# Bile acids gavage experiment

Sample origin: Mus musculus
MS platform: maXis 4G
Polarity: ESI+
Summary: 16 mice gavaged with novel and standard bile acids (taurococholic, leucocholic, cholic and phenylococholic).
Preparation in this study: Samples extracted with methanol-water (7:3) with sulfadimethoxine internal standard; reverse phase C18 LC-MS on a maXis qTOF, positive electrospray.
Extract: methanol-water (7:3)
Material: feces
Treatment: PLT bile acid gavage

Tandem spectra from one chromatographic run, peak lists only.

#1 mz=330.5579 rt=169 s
162.0571, 999 / 163.0609, 72 / 202.0192, 42 / 208.0610, 247
210.0423, 43 / 220.0282, 46 / 228.0560, 51 / 238.0397, 69
246.0067, 157 / 254.0341, 122 / 256.0499, 169 / 264.0152, 114
282.0282, 629 / 283.0306, 73 / 300.0363, 174

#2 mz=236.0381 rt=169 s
116.0538, 53 / 116.0758, 70 / 134.0664, 70 / 144.0467, 225
145.0491, 52 / 146.0605, 120 / 148.0469, 61 / 162.0576, 999
163.0587, 207 / 164.0704, 83 / 174.0251, 163 / 190.0527, 95
200.0031, 104 / 202.0174, 147 / 210.0443, 104 / 220.0297, 88
228.0526, 105 / 233.9851, 74

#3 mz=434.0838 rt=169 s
162.0568, 440 / 163.0592, 42 / 190.0516, 114 / 208.0612, 604
209.0648, 70 / 230.0425, 999 / 246.0084, 43 / 264.0160, 66
282.0278, 379 / 283.0317, 49 / 300.0374, 56

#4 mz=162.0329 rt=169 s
89.0433, 273 / 90.0448, 47 / 100.0249, 43 / 105.0642, 73
106.0674, 46 / 107.0540, 103 / 115.0473, 40 / 116.0530, 999
117.0611, 170 / 133.0569, 120 / 134.0627, 690 / 135.0661, 64
143.0381, 38 / 144.0457, 626 / 145.0514, 123 / 146.0591, 84
154.0428, 30

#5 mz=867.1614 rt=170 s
208.0616, 127 / 453.0591, 999 / 454.0628, 205 / 455.0657, 39
471.0680, 386 / 472.0723, 83

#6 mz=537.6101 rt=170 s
162.0566, 493 / 163.0584, 35 / 190.0507, 297 / 208.0605, 999
209.0637, 128 / 282.0268, 121 / 300.0393, 44 / 453.0576, 664
454.0648, 142 / 455.0613, 38 / 471.0690, 252 / 472.0694, 70

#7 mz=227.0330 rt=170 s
116.0542, 137 / 134.0618, 129 / 136.0781, 81 / 144.0475, 265
148.0385, 39 / 152.0704, 35 / 162.0571, 999 / 163.0617, 89
174.0231, 56 / 184.0062, 63 / 185.0118, 34 / 190.0137, 37
192.0359, 52 / 200.0082, 45 / 202.0169, 90 / 208.0207, 76
210.0427, 138 / 220.0285, 167

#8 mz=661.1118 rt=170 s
162.0552, 177 / 163.0593, 33 / 190.0490, 135 / 208.0608, 193
209.0661, 43 / 246.0067, 94 / 264.0161, 120 / 282.0278, 910
283.0323, 108 / 300.0366, 227 / 453.0574, 999 / 454.0644, 308
455.0643, 44 / 471.0681, 427 / 472.0734, 103

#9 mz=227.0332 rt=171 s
93.0715, 43 / 110.0710, 53 / 116.0547, 112 / 117.0594, 48
134.0630, 159 / 135.0712, 51 / 144.0444, 152 / 162.0573, 999
163.0622, 157 / 174.0249, 99 / 183.9597, 46 / 184.9722, 46
192.0352, 97 / 200.0043, 67 / 208.0274, 95 / 210.0459, 116
211.0334, 46 / 220.0303, 124

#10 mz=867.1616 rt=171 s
133.0634, 43 / 187.0778, 48 / 204.0883, 37 / 208.0575, 46
230.0475, 40 / 329.1241, 41 / 453.0589, 999 / 454.0633, 460
455.0456, 37 / 460.1823, 64 / 471.0709, 597 / 472.0764, 163
515.7803, 40 / 541.0526, 45 / 581.2411, 40 / 663.3033, 39
663.6279, 37 / 855.3370, 37

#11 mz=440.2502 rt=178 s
84.0867, 171 / 107.0522, 443 / 112.1158, 201 / 120.0843, 410
121.0287, 240 / 121.0890, 185 / 136.0735, 110 / 204.1212, 116
219.0636, 116 / 246.1091, 465 / 247.1163, 120 / 253.0859, 301
352.1540, 999 / 353.1569, 310 / 369.1799, 302 / 370.1836, 130
423.2239, 429 / 440.2474, 331

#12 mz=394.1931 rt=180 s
86.1026, 222 / 110.0694, 132 / 120.0845, 999 / 121.0920, 129
128.0757, 179 / 129.1069, 160 / 136.0786, 439 / 177.0602, 113
183.1090, 129 / 186.1151, 201 / 187.1089, 169 / 187.1461, 487
192.1117, 120 / 197.1257, 201 / 215.1363, 109 / 222.0701, 118
233.1654, 143 / 270.1197, 99

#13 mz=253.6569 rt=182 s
86.0979, 71 / 103.0597, 346 / 107.0520, 89 / 110.0788, 76
120.0837, 999 / 121.0895, 176 / 133.0736, 88 / 157.1396, 122
158.0916, 74 / 166.0622, 75 / 175.1196, 226 / 185.1062, 102
185.1310, 81 / 193.1378, 125 / 198.0629, 69 / 198.9217, 73
207.0765, 74 / 234.9479, 133

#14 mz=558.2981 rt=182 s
116.0722, 106 / 143.1194, 138 / 171.1166, 183 / 197.1349, 116
201.1246, 217 / 207.1147, 108 / 215.1003, 135 / 215.1394, 671
216.1462, 132 / 243.1336, 420 / 251.1442, 107 / 298.1142, 119
341.1792, 105 / 342.1983, 121 / 422.1582, 210 / 439.1842, 999
440.1955, 176 / 531.3149, 165

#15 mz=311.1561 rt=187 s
96.0505, 103 / 107.0512, 103 / 110.0748, 66 / 120.0822, 74
124.0436, 87 / 130.0937, 116 / 136.0426, 999 / 136.0841, 79
137.0448, 103 / 144.0827, 94 / 146.0615, 344 / 176.0879, 83
181.0537, 75 / 192.0656, 75 / 220.0975, 64 / 232.0974, 66
238.0292, 66 / 266.0325, 71

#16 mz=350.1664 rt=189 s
81.0521, 65 / 86.1007, 62 / 95.0680, 105 / 116.0535, 53
116.0705, 85 / 123.0582, 999 / 143.1188, 46 / 144.0465, 119
146.0619, 119 / 158.0962, 51 / 162.0559, 856 / 237.0854, 413
238.0394, 84 / 238.0881, 54 / 286.0119, 86 / 302.0256, 89
304.0272, 65 / 350.1676, 76

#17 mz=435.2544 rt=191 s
86.1021, 335 / 136.0781, 361 / 146.0645, 413 / 159.0942, 430
185.1621, 999 / 186.1134, 311 / 192.0650, 429 / 199.1028, 522
204.1360, 463 / 213.1631, 338 / 227.1034, 581 / 272.1759, 314
318.1729, 427 / 363.0310, 289 / 365.0542, 566 / 367.0645, 590
431.2559, 399 / 433.2744, 785

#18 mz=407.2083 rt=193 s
120.0838, 735 / 129.1056, 612 / 130.0893, 611 / 136.0781, 999
145.0949, 190 / 147.1161, 594 / 183.1135, 252 / 214.0518, 257
215.1420, 205 / 219.1497, 222 / 246.1197, 226 / 247.1074, 672
248.1618, 186 / 274.1230, 260 / 292.1348, 185 / 294.1751, 603
393.2467, 200 / 403.1647, 267

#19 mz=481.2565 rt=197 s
110.0770, 100 / 129.1031, 89 / 133.1032, 85 / 143.1221, 81
155.0847, 122 / 166.0918, 87 / 169.1352, 107 / 181.0955, 90
185.0910, 90 / 187.1461, 181 / 197.1285, 115 / 251.1235, 169
252.1331, 90 / 269.1177, 78 / 294.1852, 180 / 296.1192, 82
314.1377, 85 / 481.2610, 999

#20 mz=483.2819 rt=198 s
185.0922, 36 / 251.1242, 114 / 253.1399, 999 / 254.1446, 121
296.1208, 36

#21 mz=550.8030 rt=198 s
130.0930, 584 / 136.0791, 714 / 143.1224, 647 / 159.0782, 611
164.0738, 522 / 171.1142, 861 / 189.0937, 490 / 197.1248, 473
201.1238, 722 / 215.0809, 468 / 275.1708, 539 / 283.1154, 549
287.0990, 500 / 305.1286, 950 / 323.1522, 571 / 401.1965, 624
437.2102, 999 / 548.2497, 522

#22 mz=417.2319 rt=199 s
86.1018, 118 / 120.0854, 127 / 136.0789, 139 / 143.1205, 96
146.0626, 71 / 155.0857, 79 / 163.0379, 70 / 164.0743, 87
185.1687, 133 / 187.1091, 93 / 187.1431, 83 / 207.1141, 85
216.1282, 108 / 223.1535, 86 / 252.1322, 90 / 253.1407, 999
254.1436, 144 / 299.1359, 67

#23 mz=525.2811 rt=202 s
86.1012, 148 / 110.0738, 143 / 120.0864, 138 / 136.0764, 153
169.1370, 77 / 175.1208, 94 / 180.0697, 77 / 185.0651, 69
187.1460, 115 / 188.0713, 73 / 211.1447, 110 / 221.1310, 111
253.1613, 81 / 265.1581, 98 / 293.1515, 85 / 295.1601, 115
309.1397, 78 / 525.2853, 999

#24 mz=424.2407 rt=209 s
82.0714, 48 / 86.1015, 59 / 100.0804, 587 / 101.0815, 32
110.0772, 37 / 118.0898, 999 / 119.0921, 53 / 120.0853, 56
123.0588, 33 / 128.0742, 112 / 129.0765, 35 / 132.0843, 35
136.0820, 31 / 159.0925, 67 / 213.1562, 32 / 231.1693, 172
232.1759, 40 / 259.1653, 30

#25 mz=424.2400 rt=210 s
100.0798, 596 / 101.0843, 44 / 110.0759, 32 / 118.0900, 999
119.0941, 57 / 120.0823, 90 / 128.0746, 215 / 129.1049, 34
136.0789, 32 / 159.0949, 47 / 187.1408, 30 / 213.1641, 34
231.1705, 129

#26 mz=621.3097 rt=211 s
86.0993, 170 / 116.0765, 317 / 178.0741, 184 / 201.1236, 175
251.1408, 184 / 263.1361, 665 / 265.1531, 170 / 295.1642, 353
313.1743, 235 / 323.1675, 204 / 331.1774, 194 / 373.9658, 186
393.9656, 258 / 413.9734, 192 / 415.9712, 228 / 477.9857, 705
540.0029, 999 / 558.0162, 313

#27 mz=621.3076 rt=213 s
116.0743, 177 / 120.0841, 210 / 263.1399, 586 / 265.1517, 208
279.1319, 208 / 293.1506, 227 / 295.1643, 450 / 313.1767, 205
323.1576, 154 / 331.9519, 113 / 393.9731, 129 / 415.9718, 147
455.9828, 139 / 457.9841, 125 / 475.9938, 158 / 477.9864, 371
540.0069, 999 / 558.0173, 242

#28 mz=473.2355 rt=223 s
86.1017, 57 / 107.0546, 69 / 114.1064, 424 / 131.1312, 158
187.1445, 70 / 219.0671, 68 / 223.0757, 188 / 255.1005, 945
256.1029, 179 / 279.1030, 60 / 297.1115, 999 / 298.1155, 150
315.1214, 453 / 316.1236, 76 / 325.1071, 79 / 414.1892, 152
456.2114, 83 / 473.2356, 404

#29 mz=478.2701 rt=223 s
101.0734, 65 / 116.0753, 272 / 120.0843, 295 / 143.1230, 48
187.1446, 999 / 188.1470, 141 / 215.1357, 169 / 263.1353, 176

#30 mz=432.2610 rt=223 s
86.0997, 56 / 102.0936, 63 / 116.0762, 111 / 120.0856, 166
123.1200, 106 / 130.0867, 92 / 136.0777, 253 / 147.1160, 127
159.0674, 83 / 215.1026, 57 / 216.1227, 999 / 217.1271, 162
249.1609, 96 / 260.1976, 87 / 279.1001, 135 / 378.1615, 90
379.1691, 55 / 430.2378, 214
